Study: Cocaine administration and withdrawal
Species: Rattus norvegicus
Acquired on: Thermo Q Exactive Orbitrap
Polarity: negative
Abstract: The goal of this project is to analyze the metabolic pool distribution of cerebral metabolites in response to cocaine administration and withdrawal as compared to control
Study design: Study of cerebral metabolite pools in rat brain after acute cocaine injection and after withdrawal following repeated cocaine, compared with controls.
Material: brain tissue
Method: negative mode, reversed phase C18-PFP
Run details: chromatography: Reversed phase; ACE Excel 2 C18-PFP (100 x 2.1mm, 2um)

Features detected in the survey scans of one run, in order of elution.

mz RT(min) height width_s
906.1 3.95 6.6e3 2
690.0 3.95 6.1e3 3
907.2 3.96 3.6e4 3
544.0 3.96 1.2e4 2
554.2 3.96 7.8e3 3
690.3 3.96 6.2e3 4
991.8 3.97 3.1e4 3
265.0 3.97 1.8e4 2
974.8 3.97 1.6e4 2
730.9 3.97 1.4e4 4
96.9 3.97 7.0e3 2
849.5 3.97 6.5e3 4
111.1 3.97 6.2e3 5
982.4 3.97 8.1e3 5
584.6 3.97 8.0e3 2
787.3 3.97 7.5e3 3
274.2 3.98 2.0e4 2
242.2 3.98 1.6e4 2
895.7 3.98 5.8e3 4
629.5 3.98 5.5e3 3
444.3 4.00 1.2e4 2
958.8 4.00 1.2e4 4
298.2 4.00 1.0e4 2
621.5 4.00 7.7e3 2
557.4 4.01 1.0e4 2
958.4 4.02 8.2e3 4
282.2 4.02 6.1e3 2
309.2 4.02 5.7e3 2
883.6 4.03 3.2e4 3
766.4 4.03 3.0e4 2
574.5 4.03 1.3e4 2
767.0 4.04 1.0e4 3
791.4 4.04 9.3e3 3
313.2 4.04 5.8e3 3
332.2 4.05 2.2e4 2
940.7 4.05 1.1e4 2
568.2 4.05 1.0e4 2
442.3 4.05 9.4e3 2
806.7 4.06 1.0e4 4
317.3 4.06 6.6e3 2
714.9 4.06 6.4e3 4
295.3 4.06 5.6e3 3
978.6 4.07 7.8e3 4
754.6 4.07 7.8e3 4
909.5 4.07 6.8e3 3
456.3 4.07 5.6e3 2
733.7 4.08 9.4e3 2
253.1 4.08 8.2e3 3
377.2 4.08 7.0e3 2
627.2 4.08 6.8e3 3
410.3 4.08 2.3e4 2
155.2 4.08 1.6e4 3
984.6 4.08 9.7e3 2
941.1 4.09 6.1e3 4
271.2 4.10 1.4e4 2
552.4 4.10 1.2e4 3
637.2 4.10 7.9e3 5
828.7 4.11 1.8e4 2
593.0 4.11 8.8e3 3
321.2 4.11 8.3e3 2
531.3 4.11 4.0e4 3
614.8 4.11 9.6e3 4
444.3 4.12 2.6e4 3
274.1 4.12 2.3e4 2
930.1 4.12 8.8e3 5
629.3 4.12 5.6e3 5
594.3 4.13 3.0e4 2
838.8 4.13 1.6e4 1
930.3 4.13 1.6e4 3
141.1 4.13 1.3e4 2
296.8 4.13 1.2e4 2
305.2 4.13 8.2e3 2
442.3 4.13 6.1e3 2
700.5 4.14 1.3e4 3
294.1 4.14 9.3e3 2
616.3 4.14 9.1e3 1
700.7 4.15 1.4e4 4
681.9 4.15 1.2e4 2
197.1 4.15 6.4e3 5
127.1 4.15 5.8e3 2
410.3 4.15 2.4e4 2
768.5 4.15 1.2e4 2
905.8 4.15 7.0e3 3
466.3 4.17 1.2e4 2
749.4 4.17 7.5e3 3
415.3 4.18 1.2e4 2
196.2 4.18 1.1e4 2
589.3 4.18 7.8e3 2
791.2 4.19 2.3e4 2
281.2 4.19 1.3e4 2
528.5 4.19 7.3e3 4
535.4 4.19 6.5e3 3
471.4 4.20 3.0e4 3
493.4 4.20 8.6e3 4
828.8 4.20 8.2e3 3
257.3 4.20 7.5e3 2
539.3 4.20 7.5e3 2
385.1 4.21 2.2e4 2
229.0 4.21 7.6e3 11
446.3 4.22 3.6e4 2
975.5 4.22 5.7e3 2
297.2 4.23 6.1e3 3
468.3 4.23 5.6e3 3
596.2 4.23 8.9e3 2
414.4 4.24 3.6e4 3
310.3 4.24 7.5e3 2
436.4 4.24 7.5e3 3
417.3 4.25 5.5e3 3
284.2 4.25 5.5e3 3
395.3 4.26 3.5e4 2
413.3 4.26 1.1e4 3
676.7 4.26 8.7e3 3
804.1 4.27 1.8e4 2
215.1 4.27 6.4e3 3
281.2 4.27 2.6e4 3
431.3 4.27 1.0e4 2
378.2 4.27 7.7e3 2
986.4 4.28 8.1e3 3
357.3 4.28 6.2e3 2
987.2 4.29 1.2e4 2
434.1 4.29 6.8e3 2
549.4 4.31 4.2e4 2
571.5 4.31 6.9e3 2
356.8 4.31 6.8e3 4
274.3 4.31 6.4e3 2
471.4 4.31 1.5e4 2
283.2 4.31 1.2e4 3
347.2 4.31 8.7e3 2
493.2 4.31 6.7e3 3
411.3 4.31 6.6e3 3
299.2 4.32 1.3e4 2
539.3 4.32 6.1e3 3
962.1 4.32 5.9e3 1
404.3 4.33 1.1e4 2
487.3 4.33 1.0e4 2
395.3 4.34 1.2e4 2
314.1 4.34 9.6e3 2
397.3 4.34 7.6e3 2
488.4 4.34 6.5e3 2
423.3 4.34 1.6e4 3
410.3 4.34 1.5e4 4
467.3 4.34 6.2e3 3
227.2 4.35 9.0e3 6
326.1 4.35 5.9e3 3
744.9 4.36 3.0e4 2
351.2 4.36 1.1e4 2
360.2 4.36 6.1e3 3
226.2 4.37 1.2e4 2
252.1 4.37 1.1e4 4
242.2 4.37 7.0e3 2
342.1 4.37 5.8e3 3
206.2 4.38 9.3e3 2
229.0 4.38 1.6e4 4
307.2 4.40 3.7e4 2
142.2 4.40 3.4e4 2
390.9 4.40 1.8e4 2
413.2 4.40 1.1e4 2
313.0 4.41 7.8e3 3
331.2 4.41 2.5e4 2
297.2 4.41 1.1e4 2
346.1 4.41 7.5e3 2
395.2 4.42 2.2e4 2
350.2 4.42 6.0e3 2
955.2 4.43 1.4e4 3
955.9 4.43 1.1e4 3
581.2 4.44 5.8e3 3
188.2 4.45 6.4e3 3
970.8 4.45 5.9e3 4
435.2 4.45 5.7e3 2
493.3 4.46 2.4e4 2
235.2 4.46 2.0e4 2
304.1 4.46 1.2e4 2
466.2 4.46 1.2e4 2
187.1 4.46 9.3e3 2
571.9 4.46 5.5e3 4
239.1 4.46 6.5e3 3
356.8 4.47 9.5e3 8
338.2 4.47 8.7e3 3
355.2 4.48 1.1e4 2
334.9 4.49 6.6e3 5
354.2 4.49 5.9e3 3
440.4 4.49 5.7e3 4
795.8 4.49 6.5e3 3
955.1 4.50 1.2e4 2
882.6 4.51 5.5e3 3
493.3 4.52 4.4e4 2
515.3 4.52 3.1e4 2
235.2 4.52 2.9e4 2
528.4 4.52 1.2e4 2
598.9 4.52 1.1e4 3
550.3 4.52 8.1e3 2
621.2 4.52 7.3e3 4
555.2 4.52 5.6e3 2
424.3 4.53 1.1e4 2
355.2 4.53 2.1e4 2
166.1 4.53 1.6e4 2
367.2 4.53 9.1e3 2
444.3 4.54 2.0e4 2
268.1 4.54 6.7e3 3
341.2 4.55 2.3e4 2
